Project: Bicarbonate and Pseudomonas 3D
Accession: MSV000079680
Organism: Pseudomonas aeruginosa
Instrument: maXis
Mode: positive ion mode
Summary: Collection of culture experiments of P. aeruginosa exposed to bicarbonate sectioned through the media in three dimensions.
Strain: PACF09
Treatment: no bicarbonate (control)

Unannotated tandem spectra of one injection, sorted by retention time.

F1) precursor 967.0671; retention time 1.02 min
274.0655	11.8
461.1832	6.0
559.8427	6.7
578.7800	8.7
639.1943	7.8
640.8085	7.1
653.8004	8.7
655.7485	10.2
728.0234	10.5
741.6774	6.7
785.1987	10.5
797.6519	6.0
874.9931	10.2
890.7982	9.8
893.0659	6.7
916.1061	8.9
921.9271	12.9
922.0063	100.0
922.1142	6.2
923.0068	14.0
924.0074	7.6
928.3358	6.2

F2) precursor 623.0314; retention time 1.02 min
215.0587	13.1
256.9947	16.4
275.1130	15.4
331.2212	14.0
338.0864	14.3
345.2768	14.7
351.9629	13.1
373.9572	14.7
392.9895	16.4
393.9699	17.3
413.9655	22.2
416.0630	14.7
457.9809	19.2
475.9870	18.5
477.9856	20.6
492.8756	13.6
493.9942	13.1
540.0041	38.8
558.0077	16.4
561.0991	14.5
602.0181	23.4
623.0331	100.0

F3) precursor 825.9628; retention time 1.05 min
171.0591	10.6
265.1783	8.1
309.2033	9.9
349.0657	7.7
386.0185	10.6
405.3440	16.2
411.1918	11.9
467.0027	8.8
513.5914	9.0
542.7336	8.1
547.0162	11.3
623.8991	9.2
630.8195	8.3
637.2209	10.6
657.1440	8.8
660.7617	7.9
695.3762	11.7
704.7851	13.1
713.9492	11.0
718.5775	8.1
822.0201	13.7
825.9630	100.0

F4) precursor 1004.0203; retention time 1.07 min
107.9692	15.6
223.0934	7.9
404.8681	14.1
453.9764	6.2
620.6565	7.7
620.8001	7.2
725.5909	11.3
741.8566	6.7
771.9932	6.0
813.7664	7.9
815.3718	13.7
882.8076	8.9
894.2905	5.8
922.0261	7.7
943.9905	100.0
944.0784	9.8
944.9835	19.2
945.1454	14.6
946.0256	6.0
966.8402	6.5

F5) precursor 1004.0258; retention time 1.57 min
195.1129	14.4
600.7094	6.2
662.7565	10.4
666.3075	10.0
672.9222	8.3
673.0099	7.9
749.8749	11.3
753.8155	7.9
785.6786	13.4
813.7100	6.5
820.0729	13.0
834.7845	12.0
854.6170	8.1
865.9742	10.2
872.0037	7.4
882.5422	11.8
941.5377	9.7
943.9863	100.0
944.9948	31.5
945.9750	14.1
946.0142	20.4
958.2255	6.2

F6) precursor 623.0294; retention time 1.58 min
189.9635	23.8
239.0419	23.8
243.9347	22.0
269.9305	25.3
274.9319	25.3
293.1403	24.9
301.1270	20.9
331.9540	24.2
351.9612	33.9
353.9537	39.4
354.9546	23.5
393.9639	22.7
413.9653	29.6
436.1138	24.9
456.9843	20.2
460.9191	20.6
475.9926	30.0
477.9911	82.7
540.0079	100.0
558.0129	35.0
558.2358	23.5
623.0306	69.7

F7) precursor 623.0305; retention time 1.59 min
245.9536	23.6
274.9484	28.4
290.2986	30.4
292.9259	21.6
339.2939	21.6
390.4406	21.2
393.9953	28.0
413.9739	28.0
415.9713	27.2
434.0034	23.6
455.9711	26.0
457.9749	24.0
475.9936	22.0
476.9655	24.0
477.9843	57.6
480.9154	24.8
494.0005	21.2
520.1036	32.0
540.0054	86.4
541.0682	25.2
558.0138	40.8
623.0362	100.0

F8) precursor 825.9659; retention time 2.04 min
93.0167	10.8
200.9646	6.1
301.0545	6.6
369.9777	5.8
422.2532	7.8
439.9077	7.3
481.9534	8.6
533.7690	7.6
534.9178	9.9
539.5388	8.1
555.8619	6.0
580.4362	7.1
581.9313	6.8
631.7589	7.5
686.6923	6.3
695.0098	8.8
695.9271	6.1
713.1691	6.1
725.3341	8.9
807.0554	6.3
816.3599	8.9
825.9684	100.0

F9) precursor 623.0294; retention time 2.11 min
83.0194	13.3
125.9914	14.0
243.9409	31.5
247.9935	17.9
269.9382	16.2
289.9444	17.7
290.0819	14.7
306.9706	14.0
329.9493	16.7
331.9502	21.4
351.9606	13.8
393.9677	30.0
413.9703	22.1
415.9773	13.3
448.2139	13.8
453.9808	18.4
455.9871	21.4
468.1851	15.0
477.9211	20.4
477.9899	33.4
540.0079	82.8
623.0307	100.0

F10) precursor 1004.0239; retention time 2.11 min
204.0876	11.2
227.0806	10.3
227.1136	6.9
490.7865	13.3
596.8231	7.8
618.9247	6.9
674.3926	13.7
675.0225	13.0
712.7977	8.9
721.1860	8.5
734.7814	8.2
738.8281	12.1
780.0335	8.5
844.5128	8.2
851.0528	7.3
855.9889	8.9
879.0321	7.3
896.8367	7.1
943.9893	100.0
944.9883	20.4
945.9940	8.9
953.7205	10.8

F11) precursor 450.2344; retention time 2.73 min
86.1067	12.1
100.0902	12.6
104.0543	14.1
120.0197	15.9
120.0798	100.0
133.0592	35.9
149.0264	14.6
169.0557	11.9
169.1330	12.3
187.0707	16.4
201.0099	12.1
204.0928	13.5
206.1146	15.5
219.1471	45.8
222.1564	12.3
230.1041	12.8
232.1015	15.2
241.0376	12.8
247.1461	13.7
313.1696	19.5
344.8934	13.2
352.8197	17.5

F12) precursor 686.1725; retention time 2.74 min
149.0191	18.3
189.0825	15.0
218.1160	16.9
230.1554	17.8
300.9582	14.2
322.1253	14.2
430.2272	15.6
454.8244	14.8
461.0724	19.7
462.0650	32.0
462.1236	14.5
475.0967	15.0
476.0903	100.0
477.0950	53.0
477.1960	20.5
478.0949	21.3
555.1597	16.4
566.9111	16.9
600.9729	14.5
604.3253	18.3
615.0099	15.3
622.0544	14.5
